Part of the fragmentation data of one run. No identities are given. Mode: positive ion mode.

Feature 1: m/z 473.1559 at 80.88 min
{417.2183, 100}
{415.2793, 4}
{361.1562, 38}
{320.9673, 5}
{296.9419, 7}
{237.0825, 42}
{195.0359, 76}
{116.9675, 11}
{104.9917, 14}
{103.0750, 12}

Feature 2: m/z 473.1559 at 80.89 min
{456.3562, 6}
{455.4128, 27}
{454.4207, 8}
{437.2600, 5}
{430.4453, 4}
{417.2216, 79}
{415.2160, 13}
{414.4418, 4}
{413.2124, 16}
{391.0726, 7}
{388.1455, 5}
{385.4330, 5}
{237.0205, 100}
{194.9551, 10}

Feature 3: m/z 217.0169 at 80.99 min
{199.1009, 42}
{198.1799, 4}
{189.2212, 5}
{180.9904, 5}
{175.0809, 9}
{173.0480, 35}
{159.1249, 4}
{157.9790, 15}
{157.0110, 100}
{155.0382, 28}
{115.1317, 4}
{59.0643, 9}

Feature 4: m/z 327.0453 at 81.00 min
{267.9922, 8}
{267.0088, 30}
{266.9855, 100}
{266.0051, 16}
{249.9734, 13}
{224.9784, 36}
{223.9941, 20}
{98.9837, 10}

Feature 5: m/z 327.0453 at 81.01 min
{310.2628, 6}
{309.2602, 24}
{285.2131, 7}
{269.1165, 8}
{267.0376, 100}
{266.1885, 4}
{253.2164, 6}
{250.9956, 25}
{245.1265, 6}
{197.1367, 10}
{183.1154, 7}
{175.0624, 5}
{137.1044, 6}
{133.1124, 7}

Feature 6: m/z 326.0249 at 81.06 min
{266.9888, 100}
{266.0053, 44}
{224.9784, 19}

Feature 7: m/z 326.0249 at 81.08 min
{309.2428, 17}
{308.3128, 40}
{307.2151, 33}
{284.1611, 5}
{282.3083, 4}
{268.1560, 4}
{267.0982, 29}
{266.0053, 100}
{265.1594, 9}
{264.2640, 5}
{263.2375, 6}
{252.1793, 6}
{241.1361, 5}
{183.1772, 4}
{181.1243, 5}

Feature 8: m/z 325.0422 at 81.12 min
{308.2827, 8}
{307.2298, 92}
{306.2884, 25}
{289.3041, 11}
{283.2298, 5}
{279.2526, 6}
{267.2146, 28}
{266.0303, 26}
{265.1340, 100}
{264.2939, 13}
{263.2143, 7}
{253.1758, 6}
{251.1888, 8}
{243.0523, 7}
{237.1875, 9}
{193.0717, 7}
{181.0739, 12}
{165.0763, 4}
{137.0285, 5}
{122.9826, 6}

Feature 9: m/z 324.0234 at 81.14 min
{264.9868, 100}
{264.0030, 45}
{239.0001, 4}
{222.9762, 18}

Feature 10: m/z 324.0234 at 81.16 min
{307.3499, 34}
{306.2581, 100}
{305.2921, 62}
{296.3112, 6}
{289.2436, 12}
{288.2998, 9}
{287.2730, 4}
{282.1501, 11}
{281.1097, 14}
{280.2730, 8}
{279.3057, 10}
{278.2731, 7}
{277.3319, 8}
{268.2979, 6}
{267.1714, 8}
{266.0385, 19}
{264.9962, 51}
{264.1494, 75}
{263.2470, 18}
{261.2729, 8}
{251.2117, 4}
{250.2879, 6}
{249.2643, 8}
{247.2945, 7}
{246.1830, 5}
{239.0533, 23}
{236.1492, 7}
{235.1671, 5}
{224.1385, 7}
{222.2607, 7}
{221.1795, 5}
{211.9483, 6}
{181.0610, 5}
{180.0106, 12}
{179.1063, 22}
{163.8916, 6}

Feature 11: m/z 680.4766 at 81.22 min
{671.5151, 9}
{663.5085, 42}
{662.5593, 100}
{648.6650, 5}
{645.6875, 16}
{644.6961, 10}
{638.3816, 6}
{637.4451, 6}
{636.5824, 4}
{624.4651, 38}
{623.1995, 24}
{622.5018, 24}
{621.5137, 23}
{620.5325, 24}
{617.0703, 7}
{608.6100, 4}
{607.5922, 6}
{606.5095, 4}
{604.5539, 10}
{603.6337, 4}
{599.2386, 9}
{598.2086, 12}
{596.0838, 11}
{595.1587, 21}
{581.6641, 4}
{568.6084, 4}
{562.4860, 5}
{548.6874, 6}
{537.5696, 7}
{516.5365, 5}
{511.5525, 4}
{484.9888, 4}
{434.5093, 6}
{353.1977, 4}
{324.2512, 5}

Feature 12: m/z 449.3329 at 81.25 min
{431.4056, 29}
{390.3217, 29}
{389.2292, 44}
{378.3781, 24}
{332.1715, 21}
{266.9844, 40}
{237.1085, 22}
{236.9867, 23}
{220.8026, 22}
{179.0262, 100}
{150.0257, 25}
{149.0231, 71}
{138.0003, 35}
{137.0935, 20}
{93.0986, 27}

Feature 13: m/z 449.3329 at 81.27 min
{440.7871, 5}
{432.3400, 29}
{431.4355, 100}
{413.4896, 15}
{408.2187, 4}
{407.4325, 7}
{406.3386, 4}
{404.6584, 4}
{392.1832, 6}
{391.1884, 27}
{390.2436, 7}
{389.2079, 44}
{387.4306, 13}
{383.4459, 5}
{375.4195, 6}
{367.2662, 15}
{365.2263, 14}
{364.0805, 6}
{363.4121, 5}
{361.3316, 8}
{335.2597, 7}
{333.2661, 4}
{309.2923, 15}
{308.2318, 8}
{291.2163, 31}
{290.2090, 32}
{289.2578, 13}
{179.0293, 8}
{149.0821, 4}
{143.1231, 4}
{142.0626, 19}
{141.0699, 23}
{123.0695, 5}
{99.0992, 8}
{85.0150, 10}

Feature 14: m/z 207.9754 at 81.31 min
{193.0278, 7}
{191.1056, 52}
{190.1826, 100}
{189.0810, 27}
{180.2270, 31}
{179.0187, 20}
{167.0364, 30}
{166.1342, 96}
{165.0949, 35}
{161.1594, 11}
{150.1522, 7}
{148.0865, 4}
{147.1046, 4}
{139.1052, 22}
{138.1382, 7}
{122.1591, 6}
{121.0452, 7}
{116.0480, 7}
{113.1133, 5}
{109.0803, 5}
{80.9243, 14}
{62.8890, 5}

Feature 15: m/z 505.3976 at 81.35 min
{497.5582, 7}
{496.7750, 30}
{489.4373, 4}
{488.3546, 31}
{487.3778, 100}
{469.4168, 8}
{461.5025, 5}
{459.4104, 9}
{448.4366, 4}
{447.2947, 27}
{446.3327, 17}
{445.3332, 25}
{444.7231, 10}
{443.4048, 7}
{431.3475, 5}
{423.0479, 18}
{420.9742, 10}
{420.0974, 10}
{418.8133, 4}
{417.3635, 11}
{415.4449, 4}
{407.4008, 5}
{403.2496, 5}
{392.3712, 4}
{387.2634, 4}
{349.1994, 5}
{347.0761, 4}
{263.2217, 5}
{239.1232, 4}

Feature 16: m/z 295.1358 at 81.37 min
{278.2391, 14}
{277.2096, 100}
{267.2707, 4}
{259.1713, 10}
{253.1565, 9}
{251.3136, 4}
{249.1120, 10}
{237.1427, 27}
{235.1186, 31}
{233.2364, 4}
{231.2386, 5}
{221.1424, 6}
{209.2116, 5}
{207.1562, 7}
{181.1334, 5}
{179.0662, 16}
{177.1571, 5}
{137.0716, 6}

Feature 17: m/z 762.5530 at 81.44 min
{663.4525, 10}
{607.3889, 19}
{551.3272, 12}
{186.0775, 5}
{185.0766, 14}
{184.0729, 80}
{100.1116, 100}

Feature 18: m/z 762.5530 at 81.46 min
{745.6537, 15}
{744.5959, 29}
{727.3811, 5}
{719.4765, 5}
{718.3791, 4}
{704.8511, 12}
{703.4300, 10}
{702.3280, 13}
{680.7023, 9}
{677.5804, 9}
{664.2551, 5}
{663.4760, 100}
{607.5482, 9}
{577.5867, 5}
{519.7024, 5}
{505.2156, 4}
{183.9504, 14}

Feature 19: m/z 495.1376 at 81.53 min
{439.2022, 46}
{383.1399, 10}
{259.0644, 100}

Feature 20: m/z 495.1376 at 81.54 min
{477.4248, 17}
{476.4892, 7}
{459.4904, 4}
{439.2097, 97}
{437.2157, 5}
{435.2408, 15}
{413.0114, 7}
{383.1762, 5}
{259.0097, 100}

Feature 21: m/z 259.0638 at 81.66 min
{242.9362, 5}
{242.2051, 23}
{241.2154, 71}
{240.1512, 12}
{231.2207, 8}
{228.8664, 7}
{223.2663, 14}
{222.2536, 4}
{217.0238, 100}
{216.1723, 13}
{215.2062, 16}
{213.1283, 11}
{201.0285, 14}
{199.1369, 26}
{198.1345, 16}
{195.1871, 5}
{192.2095, 8}
{189.1501, 5}
{177.0815, 25}
{175.2197, 8}
{156.8785, 37}
{135.1404, 7}
{131.1559, 5}
{123.0954, 5}
{97.0497, 6}

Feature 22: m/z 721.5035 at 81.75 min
{713.1863, 16}
{711.7740, 7}
{704.7606, 37}
{703.7637, 100}
{702.9460, 39}
{686.5737, 15}
{685.6157, 20}
{679.6171, 10}
{677.9010, 11}
{664.4380, 7}
{663.5156, 26}
{662.6144, 29}
{661.4271, 67}
{659.4763, 7}
{640.1443, 11}
{639.4564, 24}
{637.0356, 20}
{636.2504, 40}
{618.6321, 7}
{614.9807, 14}
{602.3759, 6}
{597.6041, 10}
{580.4967, 8}
{577.6984, 12}
{576.7211, 11}
{574.6419, 7}
{539.4775, 12}
{537.5186, 9}
{535.5934, 9}
{533.0386, 13}
{531.2729, 7}
{485.3396, 9}
{484.4109, 8}
{397.3736, 11}
{259.0392, 8}
{184.0171, 28}

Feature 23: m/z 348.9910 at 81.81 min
{340.3029, 10}
{332.3336, 10}
{331.2102, 100}
{321.1940, 5}
{313.2007, 5}
{307.1036, 7}
{306.1809, 5}
{305.2717, 8}
{303.3189, 9}
{291.1395, 23}
{289.1485, 28}
{288.1416, 7}
{277.3120, 7}
{267.0210, 24}
{264.1232, 4}
{261.1549, 8}
{247.3130, 9}
{243.1735, 5}
{231.1848, 6}
{221.2215, 5}
{215.1994, 5}
{195.1550, 7}
{187.0836, 6}
{151.1645, 4}
{123.0329, 6}
{121.1327, 6}
{81.0600, 5}

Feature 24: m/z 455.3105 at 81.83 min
{438.2833, 25}
{437.3019, 100}
{420.4052, 6}
{419.2367, 16}
{413.2460, 9}
{411.1900, 5}
{399.2737, 12}
{397.2011, 32}
{396.1733, 7}
{395.1572, 57}
{381.1462, 22}
{377.0825, 5}
{373.0073, 35}
{371.0219, 26}
{370.1057, 18}
{369.4527, 8}
{367.2695, 15}
{359.0522, 17}
{337.0819, 8}
{329.2889, 30}
{325.0961, 17}
{323.2366, 13}
{315.1015, 20}
{311.2547, 6}
{309.1707, 9}
{307.1206, 6}
{295.0562, 9}
{283.0936, 7}
{281.1554, 8}
{269.0695, 10}
{267.0079, 11}
{251.1684, 7}
{223.1108, 6}
{213.0715, 6}
{211.0957, 5}
{209.0602, 6}

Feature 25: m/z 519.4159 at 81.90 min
{510.4297, 9}
{502.5399, 17}
{501.4457, 100}
{489.4400, 5}
{483.4383, 7}
{477.2919, 14}
{476.2643, 4}
{475.4986, 7}
{462.2270, 4}
{461.3055, 29}
{460.2609, 10}
{459.2671, 55}
{447.3751, 4}
{445.4135, 11}
{443.4167, 5}
{438.1750, 8}
{437.1823, 15}
{435.0646, 11}
{434.0548, 8}
{431.3611, 13}
{419.0894, 6}
{417.4117, 5}
{389.3362, 5}
{379.1970, 4}
{349.6574, 4}
{333.3300, 5}
{255.2701, 5}
{237.1043, 4}

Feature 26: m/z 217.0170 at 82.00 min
{199.0772, 53}
{189.1495, 5}
{181.0731, 4}
{176.0047, 4}
{175.1187, 11}
{173.0373, 62}
{161.0709, 7}
{157.9564, 10}
{157.0613, 100}
{155.0124, 43}
{133.1426, 5}
{115.0112, 14}

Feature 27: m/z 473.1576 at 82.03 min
{417.2182, 100}
{361.1563, 27}
{325.1623, 4}
{296.9404, 4}
{237.0827, 53}
{195.0357, 71}
{181.0830, 5}
{116.9675, 5}
{104.9922, 8}
{103.0748, 9}

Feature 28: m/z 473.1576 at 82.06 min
{456.4404, 11}
{455.4512, 43}
{417.2486, 90}
{415.1959, 16}
{414.2361, 5}
{413.3388, 20}
{399.2387, 5}
{391.1257, 12}
{389.1002, 4}
{388.1841, 7}
{385.4027, 6}
{291.0808, 4}
{237.0403, 100}
{194.9878, 10}

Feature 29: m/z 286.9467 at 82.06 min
{177.0672, 11}
{104.9920, 100}

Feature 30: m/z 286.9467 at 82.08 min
{270.1524, 9}
{269.2134, 44}
{268.2954, 13}
{245.0462, 7}
{244.1540, 12}
{243.1626, 6}
{241.1929, 8}
{228.9961, 22}
{227.0800, 18}
{225.2461, 4}
{223.0672, 4}
{212.9636, 5}
{211.8767, 4}
{205.0652, 12}
{177.0954, 8}
{155.1841, 5}
{104.9218, 100}

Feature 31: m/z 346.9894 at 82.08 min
{304.9538, 15}
{286.9796, 41}
{285.1787, 18}
{256.2199, 16}
{220.9286, 14}
{184.9871, 19}
{150.1050, 17}
{104.9921, 100}

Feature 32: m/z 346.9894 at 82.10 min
{330.2115, 14}
{329.1880, 100}
{328.3509, 13}
{319.2967, 12}
{317.2459, 4}
{315.2860, 7}
{311.2486, 14}
{306.0135, 7}
{305.1311, 18}
{303.1462, 6}
{301.3526, 8}
{290.2864, 4}
{289.1649, 38}
{287.1060, 65}
{277.0254, 10}
{273.1042, 6}
{271.1828, 8}
{264.9910, 8}
{261.2952, 7}
{259.1528, 19}
{251.2108, 8}
{247.0012, 4}
{235.1322, 10}
{229.0464, 6}
{225.0349, 6}
{209.2316, 4}
{205.1883, 4}
{195.2128, 5}
{186.9869, 25}
{153.0575, 4}
{151.1169, 8}
{140.0067, 4}
{137.1165, 6}
{123.0542, 8}

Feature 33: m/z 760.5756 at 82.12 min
{743.7571, 12}
{742.7867, 31}
{741.9211, 6}
{725.6740, 6}
{724.6747, 5}
{703.4826, 5}
{702.7323, 7}
{701.8474, 9}
{700.7578, 17}
{679.2996, 5}
{676.1326, 5}
{675.2898, 7}
{505.1902, 6}
{431.0490, 4}
{183.9971, 100}

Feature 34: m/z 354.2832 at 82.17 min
{337.2084, 29}
{336.2170, 21}
{294.0965, 9}
{174.9780, 54}
{102.9788, 100}

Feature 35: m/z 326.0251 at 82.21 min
{266.9889, 100}
{266.0055, 41}
{224.9786, 34}
{223.9778, 7}

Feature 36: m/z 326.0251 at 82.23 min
{309.1966, 8}
{308.2180, 31}
{307.2852, 20}
{289.2367, 4}
{284.2037, 8}
{281.2496, 4}
{280.1233, 6}
{268.1230, 9}
{266.9734, 27}
{266.0059, 100}
{265.0891, 9}
{263.3288, 6}
{252.2063, 5}
{193.1071, 4}

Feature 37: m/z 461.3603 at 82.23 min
{453.7615, 6}
{443.4020, 6}
{401.2560, 12}
{387.2307, 9}
{387.0016, 6}
{271.1542, 9}
{255.1194, 14}
{239.0000, 9}
{195.1002, 10}
{184.0879, 5}
{179.7827, 6}
{179.0264, 10}
{172.1757, 6}
{149.0230, 100}
{92.0031, 6}

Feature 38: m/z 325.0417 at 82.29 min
{308.2258, 5}
{307.2297, 86}
{306.1864, 22}
{289.2151, 13}
{283.1295, 5}
{282.1749, 8}
{281.3457, 5}
{279.2242, 10}
{267.0576, 25}
{265.9469, 21}
{264.9854, 100}
{264.0345, 4}
{263.2243, 7}
{251.0070, 11}
{247.1328, 4}
{242.9899, 8}
{237.1580, 4}
{233.2253, 4}
{223.1098, 4}
{208.8328, 6}
{193.0953, 7}
{181.0395, 9}
{153.1128, 6}
{137.0653, 5}

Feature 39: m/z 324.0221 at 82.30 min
{264.9868, 100}
{264.0030, 45}
{238.9998, 5}
{222.9763, 19}

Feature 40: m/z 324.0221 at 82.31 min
{307.3379, 19}
{306.2621, 100}
{305.2746, 51}
{296.3139, 5}
{288.3130, 6}
{282.2184, 12}
{281.2932, 8}
{279.3441, 4}
{278.3187, 5}
{277.2646, 4}
{268.1969, 5}
{267.2237, 8}
{266.0400, 22}
{265.0365, 44}
{264.0518, 38}
{263.2985, 11}
{261.1403, 4}
{238.9990, 16}
{237.1880, 6}
{209.0807, 7}
{208.1599, 5}
{203.2104, 4}
{179.9915, 11}
{179.0402, 13}
{165.1904, 4}
{125.0984, 6}
{123.0839, 6}
{121.1216, 4}

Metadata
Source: Homo sapiens
Mass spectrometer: LTQ Orbitrap Velos
Preparation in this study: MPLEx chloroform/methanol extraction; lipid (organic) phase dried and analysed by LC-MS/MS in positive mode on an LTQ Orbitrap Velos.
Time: 7 hours
Method: lipidomics, positive mode
Material: Calu-3 2B4 cells
Treatment: MERS-CoV expressing RFP infection
Title: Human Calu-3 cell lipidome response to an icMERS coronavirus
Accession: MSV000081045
